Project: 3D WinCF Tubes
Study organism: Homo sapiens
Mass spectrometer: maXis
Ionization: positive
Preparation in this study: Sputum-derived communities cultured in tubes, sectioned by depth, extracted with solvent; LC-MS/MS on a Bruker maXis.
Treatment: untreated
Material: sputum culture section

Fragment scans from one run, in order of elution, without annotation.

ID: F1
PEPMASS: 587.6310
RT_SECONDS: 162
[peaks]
136.0590 (100)
152.0526 (40)
192.0729 (24)
112.0498 (21)
216.0871 (19)
439.2050 (16)
332.0718 (14)
382.0710 (14)
493.7374 (14)
163.0645 (14)
344.1697 (13)
493.0689 (12)
469.0533 (12)
233.0891 (12)
474.0694 (12)
361.0179 (12)
481.9576 (11)
134.0260 (11)
151.0951 (11)
171.0755 (11)
410.1285 (11)
155.0722 (11)
387.2054 (11)
436.2159 (11)
475.2083 (11)
493.0177 (10)
443.1005 (10)
524.1345 (10)
172.0441 (10)
272.0675 (10)
284.1738 (10)
402.9940 (10)
437.1079 (10)
232.0886 (10)
273.1013 (10)
285.1028 (10)

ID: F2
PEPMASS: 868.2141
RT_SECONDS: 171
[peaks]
225.0851 (100)
305.0486 (61)
530.1292 (32)
161.0546 (30)
127.0484 (29)
81.0293 (29)
207.0735 (28)
529.1360 (20)
649.0936 (20)
403.0916 (19)
627.1178 (17)
101.0702 (16)
324.0852 (16)
208.0810 (16)
227.0930 (16)
277.0511 (15)
442.1094 (14)
112.0453 (14)
866.4080 (14)
152.0535 (13)
204.0852 (13)
155.0747 (13)
483.0666 (13)
403.0406 (13)
491.0820 (12)
168.0701 (12)
502.1700 (12)
99.0360 (12)
286.1476 (12)
521.2668 (12)
856.7455 (12)
864.4315 (11)
162.0595 (11)
327.0310 (11)
349.1180 (11)
770.4326 (11)

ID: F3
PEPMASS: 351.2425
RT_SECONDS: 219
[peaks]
160.0403 (100)
114.0335 (33)
242.1195 (17)
161.0429 (16)
191.0774 (14)
184.1345 (13)
193.0775 (12)
204.1112 (12)
202.1069 (11)
202.1397 (10)
95.0958 (10)
119.0451 (10)
203.1014 (10)
284.1768 (10)
81.0653 (9)
198.0620 (9)
142.0308 (9)
103.0930 (9)
201.1401 (9)
228.1119 (9)
303.1982 (9)
102.1003 (9)
231.9681 (9)
345.2476 (9)
302.1946 (9)
241.0257 (8)
288.1189 (8)
338.1308 (8)
347.3643 (8)
166.0843 (8)
293.1378 (8)
281.2132 (8)
327.2285 (8)
123.1181 (8)
162.0460 (8)
166.0510 (8)

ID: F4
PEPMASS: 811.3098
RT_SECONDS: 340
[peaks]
425.1367 (100)
426.1392 (23)
427.1377 (17)
427.2032 (4)
409.1614 (4)
428.1389 (4)
425.2325 (3)
410.1656 (3)
411.1727 (2)

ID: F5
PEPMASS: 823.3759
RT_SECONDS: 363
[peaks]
437.1926 (100)
438.1941 (22)
439.1974 (17)
203.9823 (16)
538.7997 (14)
507.0828 (14)
406.3457 (13)
661.1879 (13)
409.1766 (13)
263.1193 (12)
763.2391 (12)
552.5397 (12)
562.8250 (12)
615.1168 (12)
798.8923 (12)
405.1605 (11)
692.9971 (11)
196.0276 (11)
604.7972 (11)
204.0883 (11)
535.1699 (11)
566.0932 (11)
694.8718 (10)
425.4056 (10)
540.8874 (10)
499.9148 (10)
809.0322 (10)
803.0837 (9)
473.3000 (9)
185.0743 (9)
439.2391 (9)
550.2105 (9)
362.0239 (9)
619.0376 (9)
695.1391 (9)
193.1409 (8)

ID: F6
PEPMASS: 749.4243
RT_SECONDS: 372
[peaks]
437.1942 (100)
438.2003 (35)
439.2005 (12)
184.0718 (8)
185.0779 (6)
333.2102 (6)
631.4891 (6)
434.6891 (6)
99.0421 (6)
217.0913 (6)
266.1299 (6)
439.2767 (5)
328.2791 (5)
338.1688 (5)
296.2327 (5)
453.1809 (5)
511.1061 (5)
381.0544 (5)
437.2635 (5)
355.9339 (5)
539.8617 (5)
281.1321 (5)
335.2229 (5)
335.3145 (5)
565.1525 (5)
271.9369 (5)
415.2206 (5)
566.1690 (5)
215.2004 (5)
331.1994 (5)
363.1899 (5)
430.4266 (5)
454.1790 (5)
469.1705 (5)
497.3404 (4)
509.0320 (4)

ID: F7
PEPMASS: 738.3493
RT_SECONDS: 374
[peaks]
437.1934 (100)
319.3127 (18)
184.0731 (17)
438.1977 (17)
129.1027 (14)
136.0374 (14)
318.3054 (13)
358.2101 (13)
322.0991 (12)
530.1783 (12)
286.2321 (12)
325.2319 (12)
107.0871 (11)
187.1408 (11)
284.2849 (11)
659.1705 (11)
499.1950 (11)
135.0745 (11)
511.1240 (11)
685.9402 (11)
134.9983 (10)
589.1437 (10)
325.1602 (10)
439.1968 (10)
512.2482 (10)
663.1215 (10)
265.9904 (10)
184.9526 (9)
437.1502 (9)
468.1806 (9)
601.5117 (9)
588.2225 (9)
652.9637 (9)
314.0514 (8)
326.2293 (8)
383.2226 (8)

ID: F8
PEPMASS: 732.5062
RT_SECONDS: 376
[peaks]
318.3000 (100)
184.0690 (44)
319.3006 (23)
437.1988 (14)
282.2726 (12)
119.0828 (9)
403.7056 (9)
300.2885 (8)
202.1082 (8)
626.1607 (8)
415.1812 (8)
214.0793 (8)
256.2738 (8)
316.0982 (8)
307.9798 (8)
357.1427 (8)
389.2353 (7)
510.9986 (7)
358.1953 (7)
639.0198 (7)
351.1833 (7)
640.4276 (7)
320.3037 (7)
453.1800 (7)
73.0203 (7)
263.2324 (7)
283.2771 (7)
102.0862 (7)
282.3181 (6)
438.1985 (6)
437.2752 (6)
616.8243 (6)
176.1330 (6)
433.1200 (6)
216.1231 (6)
649.4033 (6)

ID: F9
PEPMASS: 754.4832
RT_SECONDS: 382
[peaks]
437.1930 (100)
184.0716 (38)
439.2056 (29)
438.2008 (27)
510.2391 (12)
443.1181 (12)
428.1983 (12)
142.1824 (11)
390.3929 (11)
134.9983 (11)
348.3317 (11)
581.3537 (11)
617.7476 (11)
383.2149 (11)
337.1297 (10)
676.0066 (10)
309.2053 (10)
337.2341 (10)
339.2486 (9)
359.9392 (9)
630.2609 (9)
362.1488 (9)
338.1123 (9)
343.1356 (9)
314.1607 (9)
453.1882 (9)
522.7621 (9)
218.1118 (8)
330.0102 (8)
499.3106 (8)
525.0143 (8)
425.2458 (8)
542.2245 (8)
352.1822 (8)
493.0804 (8)
559.1480 (8)

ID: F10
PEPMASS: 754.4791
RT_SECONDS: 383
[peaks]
437.1943 (100)
184.0728 (44)
410.3259 (18)
611.8270 (15)
243.1098 (14)
438.1984 (14)
394.9616 (14)
262.8804 (12)
274.9244 (12)
337.1058 (12)
303.1214 (12)
162.0507 (11)
183.9966 (11)
574.4758 (11)
515.3024 (10)
343.1299 (10)
629.3868 (10)
636.0571 (10)
504.1231 (10)
554.6952 (10)
613.4606 (10)
665.1902 (10)
340.2498 (10)
365.1315 (9)
438.2725 (9)
439.2027 (9)
512.1935 (9)
335.2267 (9)
541.0717 (9)
281.9331 (9)
308.0873 (9)
318.7893 (9)
339.1104 (9)
611.2371 (9)
661.3302 (9)
166.1531 (9)

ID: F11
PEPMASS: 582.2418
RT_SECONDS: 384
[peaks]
437.1934 (100)
438.1952 (29)
439.1944 (19)
436.9875 (16)
375.2091 (16)
487.2922 (15)
171.0730 (15)
105.0661 (14)
470.2166 (14)
166.0583 (14)
202.2604 (13)
102.0920 (13)
299.3022 (13)
167.0492 (13)
389.2462 (13)
258.1319 (12)
317.1658 (12)
504.2079 (12)
198.9690 (12)
271.1437 (12)
333.1879 (12)
361.2409 (12)
292.9976 (12)
366.2682 (12)
374.9012 (12)
433.1273 (12)
155.0029 (12)
282.9387 (11)
334.8592 (11)
289.3072 (11)
358.9851 (11)
441.2155 (11)
90.9732 (11)
439.1177 (11)
434.2161 (10)
545.2737 (10)

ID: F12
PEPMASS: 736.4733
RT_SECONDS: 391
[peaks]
437.1917 (100)
438.1981 (25)
184.0715 (12)
322.2657 (6)
339.2808 (6)
438.2427 (5)
169.0512 (5)
439.1949 (4)
323.2654 (4)
434.2003 (4)
435.0416 (4)
323.1476 (4)
477.3829 (4)
275.1986 (4)
387.1281 (4)
421.2545 (4)
441.1829 (4)
547.3237 (4)
184.0982 (3)
394.3003 (3)
324.9704 (3)
371.1700 (3)
631.2146 (3)
252.2387 (3)
549.4883 (3)
561.0676 (3)
233.1746 (3)
440.2109 (3)
423.3542 (3)
655.1400 (3)
356.2191 (3)
425.1927 (3)
451.1974 (3)
324.1646 (3)
439.0561 (3)
521.1818 (3)

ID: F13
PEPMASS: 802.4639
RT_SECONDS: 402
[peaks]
476.2742 (100)
433.2315 (53)
415.2252 (25)
184.0730 (25)
477.2725 (24)
478.2819 (15)
612.2111 (12)
321.3038 (12)
477.3312 (12)
623.0549 (10)
134.9959 (10)
216.0585 (10)
335.2342 (10)
499.2703 (10)
313.2661 (10)
477.9168 (10)
498.2631 (10)
349.3264 (10)
606.5630 (10)
350.6727 (9)
678.0854 (9)
680.0642 (9)
352.2901 (9)
477.3737 (9)
568.3275 (9)
667.4794 (9)
699.1382 (9)
697.9823 (9)
314.3226 (9)
450.2094 (9)
622.0976 (9)
694.1224 (9)
436.9089 (9)
488.4781 (9)
648.3694 (9)
756.4277 (9)

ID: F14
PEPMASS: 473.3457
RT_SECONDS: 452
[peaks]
473.3420 (100)
305.1624 (14)
350.7289 (14)
105.0643 (13)
145.0650 (13)
196.9221 (13)
348.2502 (13)
221.1344 (12)
315.0070 (11)
400.3217 (11)
133.0629 (11)
238.7411 (11)
133.0874 (11)
306.1718 (10)
457.3662 (10)
284.1476 (10)
184.0739 (10)
227.1011 (10)
274.1443 (10)
306.2518 (10)
163.1105 (10)
345.3073 (10)
109.1126 (9)
134.0830 (9)
185.9869 (9)
245.1042 (9)
140.0806 (9)
349.2042 (9)
390.1927 (9)
169.0486 (9)
415.2945 (9)
419.2373 (9)
139.0683 (8)
264.2654 (8)
252.1471 (8)
144.0803 (8)

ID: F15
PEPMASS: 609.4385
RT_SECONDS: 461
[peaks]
425.3940 (100)
426.4025 (19)
309.1985 (18)
260.1645 (17)
107.0728 (17)
480.2932 (16)
133.0839 (15)
106.1081 (15)
170.0349 (15)
210.1160 (15)
310.1956 (15)
467.3710 (15)
327.2177 (14)
365.6529 (14)
595.2394 (14)
177.1122 (14)
243.1537 (14)
166.0894 (13)
257.2207 (13)
340.2872 (13)
438.3942 (13)
113.1424 (13)
231.1211 (13)
184.0725 (13)
502.8040 (13)
177.9984 (13)
341.3074 (13)
408.3360 (13)
375.0483 (12)
569.3114 (12)
89.0684 (12)
462.3710 (12)
488.3206 (12)
571.3843 (12)
285.1371 (12)
337.2030 (12)

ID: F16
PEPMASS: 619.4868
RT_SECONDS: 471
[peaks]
321.2398 (100)
184.0704 (36)
477.2767 (26)
126.0735 (21)
593.6971 (21)
417.2633 (20)
322.2375 (16)
355.9410 (16)
357.2135 (15)
319.2226 (15)
416.2505 (14)
502.2639 (14)
443.2264 (13)
105.1151 (13)
185.0741 (13)
296.2529 (13)
253.2686 (12)
319.1977 (12)
349.1926 (12)
390.2157 (12)
449.2817 (12)
151.0341 (12)
471.4591 (12)
229.0973 (12)
244.1679 (12)
563.5274 (12)
617.5036 (11)
134.0828 (11)
323.1056 (11)
353.2122 (11)
501.4267 (11)
371.1273 (11)
210.1099 (10)
341.2591 (10)
539.2332 (10)
264.0840 (10)

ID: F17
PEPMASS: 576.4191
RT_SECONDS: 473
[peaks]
576.4213 (100)
184.0762 (18)
85.1005 (18)
192.1754 (18)
185.0718 (16)
313.1998 (16)
119.0844 (15)
154.0840 (15)
249.1543 (14)
133.0836 (14)
299.7124 (14)
140.0665 (13)
337.2031 (13)
387.7896 (13)
318.2047 (12)
455.3155 (12)
293.1753 (12)
339.1112 (12)
191.1791 (11)
393.2933 (11)
557.2933 (11)
573.2629 (11)
175.1536 (11)
417.3146 (11)
272.1339 (11)
228.9684 (11)
367.3237 (10)
421.1813 (10)
439.4188 (10)
349.6987 (10)
574.6107 (10)
390.0398 (10)
461.2732 (10)
227.1822 (9)
372.2433 (9)
292.2910 (9)

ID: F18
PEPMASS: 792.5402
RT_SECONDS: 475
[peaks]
184.0703 (100)
533.4166 (15)
616.5038 (12)
789.6187 (11)
164.0062 (10)
185.0749 (9)
125.0001 (9)
419.2536 (8)
788.5946 (8)
186.0791 (8)
597.4931 (7)
491.3650 (7)
494.3910 (7)
577.5015 (7)
606.5500 (7)
73.9559 (7)
129.0508 (6)
210.1159 (6)
259.2066 (6)
526.3635 (6)
105.1050 (6)
745.4575 (6)
353.9603 (6)
472.1463 (6)
735.4991 (6)
528.1985 (6)
149.1292 (6)
202.1082 (6)
223.0957 (6)
633.5154 (6)
790.5177 (6)
334.8307 (6)
656.4351 (6)
327.1960 (6)
494.3394 (6)
177.1163 (6)

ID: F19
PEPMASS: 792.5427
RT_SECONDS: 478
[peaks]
184.0717 (100)
493.3885 (20)
185.0749 (18)
605.5482 (13)
789.6153 (13)
186.0750 (12)
651.5425 (11)
606.5590 (10)
633.4869 (9)
681.1318 (9)
221.1369 (9)
167.1385 (8)
97.0949 (8)
313.2729 (8)
597.4709 (8)
191.0714 (8)
327.1234 (8)
494.3950 (8)
504.3283 (8)
789.6561 (8)
165.0888 (8)
790.5809 (8)
140.0638 (7)
463.3064 (7)
535.4082 (7)
603.5208 (7)
735.4544 (7)
265.2406 (7)
313.0407 (7)
532.3584 (7)
573.4470 (7)
124.9955 (7)
518.5021 (7)
465.3025 (7)
495.3820 (7)
698.6224 (7)

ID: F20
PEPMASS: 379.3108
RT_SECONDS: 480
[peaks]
379.3112 (100)
182.0829 (27)
183.0855 (9)
195.0881 (8)
343.2195 (5)
197.0838 (3)
182.0444 (3)
202.1166 (3)
209.1164 (3)
94.0633 (3)
127.0711 (3)
283.2535 (3)
260.1258 (3)
136.0351 (3)
177.1109 (3)
184.0696 (3)
210.1158 (3)
169.0735 (3)
196.0884 (3)
255.0499 (3)
266.0942 (3)
197.1090 (3)
308.8628 (3)
114.0640 (2)
198.1793 (2)
285.3013 (2)
133.0857 (2)
176.0569 (2)
195.1185 (2)
263.9228 (2)
298.1139 (2)
362.3190 (2)
123.1136 (2)
154.9388 (2)
251.1502 (2)
300.2905 (2)

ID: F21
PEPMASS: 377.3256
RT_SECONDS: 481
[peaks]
182.0817 (100)
195.0871 (54)
183.0847 (52)
107.0740 (46)
175.1532 (39)
177.1065 (35)
101.1002 (31)
169.0677 (31)
181.1173 (30)
307.2122 (30)
180.0861 (29)
198.0644 (29)
254.9639 (29)
181.0826 (28)
89.0560 (28)
121.1100 (27)
154.0664 (27)
321.2644 (27)
124.9977 (26)
211.1080 (26)
279.1781 (25)
293.1952 (24)
196.0914 (23)
375.3363 (22)
209.1025 (22)
232.0675 (22)
177.1583 (21)
186.9122 (21)
264.2714 (21)
274.2097 (21)
111.1109 (21)
305.1669 (21)
182.0227 (20)
319.1728 (19)
319.2225 (19)
330.0170 (17)

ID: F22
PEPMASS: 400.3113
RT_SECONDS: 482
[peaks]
400.3067 (100)
264.2687 (17)
149.1272 (12)
127.9891 (12)
107.0890 (11)
130.0588 (11)
301.0726 (11)
284.2577 (10)
213.0099 (10)
176.0145 (10)
242.0973 (10)
360.2027 (10)
297.1841 (9)
124.9932 (9)
396.8603 (9)
267.1975 (9)
300.2419 (9)
225.1667 (9)
296.2870 (9)
352.3608 (9)
197.0278 (9)
148.1070 (8)
208.0059 (8)
269.3040 (8)
329.1797 (8)
358.2172 (8)
279.2526 (8)
148.0296 (8)
185.0741 (8)
337.2169 (7)
184.0693 (7)
319.1834 (7)
321.2252 (7)
265.1932 (7)
332.2199 (7)
384.3289 (7)

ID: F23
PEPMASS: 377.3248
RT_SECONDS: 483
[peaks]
182.0797 (100)
293.1983 (65)
156.0192 (42)
172.9919 (39)
292.3037 (37)
222.0898 (37)
124.9976 (36)
297.1086 (36)
134.0850 (35)
195.1190 (34)
233.9518 (33)
195.0886 (32)
147.0757 (31)
135.0027 (29)
338.2762 (29)
251.1564 (27)
246.1161 (27)
148.0972 (26)
184.0882 (25)
230.1364 (24)
339.2787 (24)
159.1134 (23)
134.9265 (23)
139.0798 (23)
319.2223 (22)
184.0693 (20)
375.3706 (18)
319.2649 (18)
341.2368 (16)
225.1099 (14)

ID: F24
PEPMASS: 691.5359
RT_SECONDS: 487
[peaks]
550.5177 (100)
551.5223 (68)
549.4846 (28)
184.0706 (26)
547.4699 (25)
347.2552 (20)
364.2850 (18)
155.0106 (15)
503.4502 (15)
256.8054 (15)
350.3232 (14)
263.2290 (14)
220.2071 (13)
623.2440 (13)
186.0682 (13)
212.2131 (13)
361.2302 (13)
460.7094 (13)
207.0840 (13)
354.3455 (13)
483.2555 (12)
483.4085 (12)
672.5379 (12)
65.8933 (12)
311.2616 (12)
348.3466 (12)
365.2914 (12)
469.4074 (12)
191.0855 (11)
277.1079 (11)
337.3086 (11)
217.0474 (11)
291.9815 (11)
409.3728 (11)
548.4746 (11)
567.8683 (11)

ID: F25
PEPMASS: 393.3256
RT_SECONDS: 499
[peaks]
393.3270 (100)
195.0882 (22)
184.0779 (18)
257.1115 (13)
149.0238 (10)
209.1205 (10)
151.0540 (10)
166.0613 (10)
120.0036 (10)
271.1771 (9)
259.0979 (9)
110.0637 (9)
181.7764 (9)
183.0544 (9)
145.0723 (8)
260.2126 (8)
310.3076 (8)
137.1038 (8)
182.0781 (8)
185.8556 (8)
264.2736 (8)
374.3864 (7)
376.3198 (7)
140.0665 (7)
190.0099 (7)
200.0730 (7)
319.1521 (6)
229.1188 (6)
335.2492 (6)
364.1644 (6)
236.9845 (6)
264.9542 (6)
338.2843 (6)
173.0080 (5)
185.0717 (5)
293.1956 (5)

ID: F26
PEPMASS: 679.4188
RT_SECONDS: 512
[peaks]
679.4203 (100)
184.0732 (13)
536.5010 (12)
538.5184 (9)
518.5015 (8)
415.1774 (8)
663.4677 (7)
551.3229 (7)
264.2680 (6)
607.3815 (6)
185.0754 (5)
268.1197 (5)
536.4407 (5)
608.4000 (4)
539.5186 (4)
540.5323 (4)
122.0990 (4)
529.3326 (4)
434.1883 (4)
520.5268 (4)
538.6044 (4)
239.2361 (3)
277.2108 (3)
495.4410 (3)
312.2719 (3)
495.2699 (3)
132.0993 (3)
311.2540 (3)
277.1512 (3)
363.3002 (3)
347.1866 (3)
536.9795 (3)
600.1287 (3)
665.4792 (3)
227.0654 (3)
204.1199 (3)

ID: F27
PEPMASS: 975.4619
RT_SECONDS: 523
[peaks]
659.2833 (100)
335.2186 (75)
336.2220 (66)
660.2861 (39)
337.2245 (36)
638.3052 (34)
637.3102 (32)
337.1002 (30)
655.3459 (26)
971.6697 (25)
339.1609 (23)
338.2331 (22)
298.1420 (21)
654.3355 (20)
603.4011 (18)
363.8955 (18)
786.6088 (17)
941.0706 (17)
307.2236 (17)
661.2455 (17)
600.9279 (17)
661.2960 (16)
335.1404 (15)
600.4992 (15)
915.7651 (15)
339.2104 (15)
321.8393 (15)
558.2656 (15)
328.3986 (14)
613.4922 (14)
618.5543 (14)
659.4024 (14)
337.1778 (14)
774.5128 (14)
216.9277 (14)
334.2058 (14)

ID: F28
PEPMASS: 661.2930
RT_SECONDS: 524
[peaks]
659.2868 (100)
184.1021 (12)
184.0730 (11)
661.2875 (10)
335.2194 (10)
495.2648 (10)
521.4584 (10)
522.4562 (10)
607.4009 (9)
313.2666 (8)
282.2765 (8)
95.0899 (8)
97.0932 (7)
120.9615 (7)
198.0732 (7)
132.0993 (6)
264.2677 (6)
659.5155 (6)
191.1351 (6)
239.1530 (6)
447.4767 (6)
397.0631 (6)
561.4775 (6)
557.3776 (6)
123.1070 (6)
156.1786 (5)
336.2206 (5)
522.4882 (5)
602.5120 (5)
140.0665 (5)
481.2782 (5)
349.1635 (5)
285.2545 (5)
353.2614 (5)
363.3113 (5)
195.1103 (5)

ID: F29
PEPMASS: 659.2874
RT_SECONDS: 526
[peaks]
659.2860 (100)
639.3226 (16)
584.2471 (16)
135.1164 (14)
184.0699 (13)
204.0802 (9)
639.4025 (9)
517.3096 (8)
124.1172 (8)
128.0525 (8)
312.2509 (8)
377.2269 (8)
266.2796 (8)
407.3409 (8)
657.3815 (8)
521.4550 (8)
187.1547 (7)
339.0346 (7)
89.0591 (7)
253.1080 (7)
530.3120 (7)
640.3104 (7)
495.2908 (7)
111.9257 (7)
167.0723 (7)
376.2739 (7)
469.1196 (7)
334.3439 (7)
392.1649 (7)
582.2433 (7)
607.4019 (7)
310.1539 (6)
363.2018 (6)
230.2096 (6)
352.2499 (6)
495.2554 (6)

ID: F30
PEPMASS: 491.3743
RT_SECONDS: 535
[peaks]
489.3128 (100)
177.1104 (11)
133.0829 (9)
184.0765 (7)
283.2550 (7)
333.1868 (6)
220.1749 (6)
489.4107 (6)
95.0783 (6)
188.1022 (6)
89.0572 (5)
144.0708 (5)
375.1870 (5)
204.0914 (5)
210.1247 (5)
165.8795 (5)
475.3787 (5)
107.0440 (5)
451.3159 (5)
364.1758 (5)
267.0844 (4)
392.2099 (4)
404.3970 (4)
155.0974 (4)
358.3460 (4)
381.2798 (4)
461.3116 (4)
343.3267 (4)
123.1115 (4)
156.1290 (4)
209.1289 (4)
479.2396 (4)
369.3342 (4)
227.1312 (4)
249.1543 (4)
265.1628 (4)

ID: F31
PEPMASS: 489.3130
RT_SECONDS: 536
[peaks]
489.3136 (100)
121.0316 (4)
233.1385 (3)
194.9976 (3)
431.3310 (3)
449.3420 (3)
201.0573 (3)
132.0514 (3)
199.0518 (3)
420.2357 (3)
236.1011 (3)
258.2401 (3)
119.0496 (3)
223.0604 (3)
265.0645 (3)
86.0956 (3)
120.0778 (3)
306.2000 (3)
202.0463 (3)
208.2331 (3)
177.1086 (3)
252.1885 (3)
175.0879 (3)
416.1138 (3)
417.4246 (3)
487.3246 (3)
147.1196 (3)
311.2506 (3)
200.0550 (3)
112.1151 (3)
248.0825 (3)
297.1577 (3)
369.3366 (3)
192.0598 (2)
421.3285 (2)
459.1371 (2)

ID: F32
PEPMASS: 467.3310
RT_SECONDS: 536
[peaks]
199.0507 (100)
183.0556 (38)
324.2699 (32)
421.3213 (26)
200.0521 (23)
201.0470 (21)
140.0690 (19)
99.9942 (18)
258.1711 (17)
123.1182 (16)
112.1088 (16)
368.3480 (16)
153.0618 (15)
98.9770 (15)
177.1139 (14)
126.0743 (14)
152.0673 (14)
176.1021 (14)
137.0644 (13)
124.0685 (13)
139.8691 (13)
167.0820 (13)
422.3355 (13)
321.2262 (13)
265.2555 (12)
125.0681 (12)
253.1175 (12)
339.0639 (12)
162.0993 (12)
212.0686 (12)
213.0482 (12)
264.0234 (12)
280.1578 (11)
283.9503 (11)
421.3816 (11)
389.3534 (11)

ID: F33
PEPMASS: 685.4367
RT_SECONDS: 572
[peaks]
685.4399 (100)
339.2888 (37)
111.1134 (34)
339.3166 (28)
184.0743 (25)
229.1426 (21)
546.4804 (20)
683.5355 (20)
340.2919 (19)
523.4772 (18)
355.2787 (17)
494.3945 (17)
133.0586 (17)
191.1135 (17)
609.4030 (17)
634.5065 (17)
549.4828 (16)
170.0585 (16)
280.2245 (16)
319.2912 (16)
603.5529 (16)
155.1050 (15)
93.0675 (15)
137.1320 (15)
181.1555 (15)
544.4647 (15)
320.8845 (14)
165.1151 (14)
186.1147 (14)
548.5487 (14)
109.0972 (14)
381.2339 (14)
249.1924 (13)
253.0734 (13)
495.2558 (13)
101.0686 (13)

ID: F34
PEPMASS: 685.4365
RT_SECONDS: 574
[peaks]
685.4380 (100)
339.2919 (36)
533.4279 (19)
229.1417 (18)
493.3897 (17)
144.0685 (16)
369.2619 (15)
184.0718 (14)
682.4849 (14)
633.5048 (13)
474.2658 (12)
81.0368 (12)
517.4186 (12)
362.3121 (11)
227.1270 (11)
351.2578 (11)
101.0565 (11)
127.1072 (11)
623.6271 (11)
113.1298 (10)
293.2061 (10)
109.0983 (10)
125.1270 (10)
340.2862 (10)
518.3363 (10)
188.0968 (10)
236.0247 (10)
360.2340 (10)
323.2673 (9)
639.5532 (9)
267.2178 (9)
335.2787 (9)
534.1550 (9)
89.1022 (9)
97.0992 (9)
119.0843 (9)

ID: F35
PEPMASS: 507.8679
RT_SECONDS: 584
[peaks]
133.0834 (100)
505.3977 (54)
188.1025 (34)
177.1099 (30)
221.1361 (30)
89.0571 (30)
102.0623 (25)
254.1401 (25)
166.0887 (23)
377.2116 (21)
111.1143 (20)
283.1620 (20)
309.1906 (19)
141.1605 (19)
497.8868 (16)
155.0091 (14)
332.2754 (14)
85.1006 (14)
308.2908 (14)
438.2491 (14)
372.2514 (14)
134.0924 (13)
469.3893 (13)
345.1601 (13)
144.0756 (13)
146.0943 (12)
210.1209 (12)
132.0958 (12)
199.0896 (12)
320.1797 (12)
505.2619 (12)
199.1268 (12)

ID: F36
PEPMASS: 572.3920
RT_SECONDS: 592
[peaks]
572.3919 (100)
266.1369 (37)
512.3730 (21)
248.1289 (21)
400.2419 (20)
460.2662 (18)
401.2585 (16)
202.1194 (15)
348.1447 (12)
461.2708 (12)
513.3754 (11)
268.1434 (10)
288.1197 (10)
249.1277 (9)
284.2949 (8)
230.1184 (7)
235.0938 (7)
191.1597 (7)
107.0459 (7)
175.1139 (7)
75.0610 (6)
203.0928 (6)
231.1187 (6)
237.1128 (6)
151.9126 (6)
124.0705 (6)
139.1035 (6)
404.4806 (6)
491.2899 (6)
178.0513 (6)
202.0788 (6)
515.4430 (6)
121.0795 (6)
417.2248 (6)
283.1130 (6)
392.1544 (6)

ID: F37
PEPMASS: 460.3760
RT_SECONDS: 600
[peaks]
460.3747 (100)
418.3301 (41)
419.3221 (22)
122.0660 (12)
91.0474 (10)
420.3387 (10)
202.0829 (9)
118.0280 (9)
357.1542 (9)
247.0658 (9)
305.2557 (9)
216.0677 (9)
235.1124 (8)
360.3583 (8)
291.0044 (7)
432.1155 (7)
154.0777 (7)
418.4362 (7)
105.0623 (7)
291.6796 (7)
442.3699 (6)
193.0887 (6)
345.1672 (6)
398.3398 (6)
126.0894 (6)
319.6816 (6)
400.2942 (6)
458.4045 (6)
184.0726 (6)
207.8516 (6)
169.0307 (6)
304.1164 (6)
361.1701 (6)
419.3883 (6)
322.3528 (5)
290.1403 (5)

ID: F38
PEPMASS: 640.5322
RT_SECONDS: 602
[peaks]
264.2655 (100)
133.0838 (56)
282.2751 (32)
177.1058 (24)
313.2712 (20)
283.2828 (19)
356.3493 (18)
265.2678 (17)
322.1839 (16)
252.2675 (16)
311.3285 (16)
100.0812 (15)
178.1123 (15)
284.2674 (15)
109.0991 (14)
607.5266 (14)
349.3034 (14)
341.3380 (14)
638.4852 (14)
269.1439 (14)
311.2527 (14)
117.0854 (13)
135.1736 (13)
223.1425 (13)
382.2688 (13)
125.1304 (13)
167.1049 (13)
234.1645 (13)
251.1373 (13)
606.5960 (13)
174.0995 (12)
328.2062 (12)
253.2618 (12)
310.3065 (12)
270.2701 (12)
433.3254 (12)

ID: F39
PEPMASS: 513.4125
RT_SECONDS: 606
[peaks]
513.4129 (100)
124.0930 (8)
182.1576 (7)
83.0826 (6)
125.0182 (6)
209.0344 (6)
140.0691 (6)
371.7915 (6)
100.0201 (6)
214.1670 (6)
352.3622 (6)
245.7805 (5)
234.1140 (5)
137.1227 (5)
153.1234 (5)
157.0995 (5)
381.3270 (5)
215.1223 (5)
294.3274 (5)
397.3622 (5)
402.4054 (5)
460.1988 (5)
95.0417 (5)
511.3969 (5)
167.0776 (5)
243.2844 (5)
249.1233 (5)
310.3127 (5)
355.3013 (5)
369.3425 (4)
256.2552 (4)
409.3135 (4)
420.1505 (4)
322.1999 (4)
355.1552 (4)
472.3677 (4)

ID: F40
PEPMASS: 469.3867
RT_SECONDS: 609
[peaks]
469.3879 (100)
184.1110 (8)
355.3433 (8)
238.1283 (7)
200.1216 (7)
105.0668 (7)
318.7914 (7)
342.1504 (7)
423.2621 (7)
98.0992 (6)
218.0982 (6)
86.0903 (6)
354.3398 (6)
184.0787 (6)
312.2801 (6)
376.1710 (6)
432.8572 (5)
257.1253 (5)
133.0841 (5)
294.1746 (5)
313.3172 (5)
144.0905 (5)
424.7931 (5)
309.3292 (5)
362.3436 (5)
172.0766 (5)
383.3180 (5)
467.0740 (5)
266.2869 (4)
467.5467 (4)
467.2415 (4)
271.2470 (4)
280.2951 (4)
409.3386 (4)
173.0794 (4)
367.1156 (3)
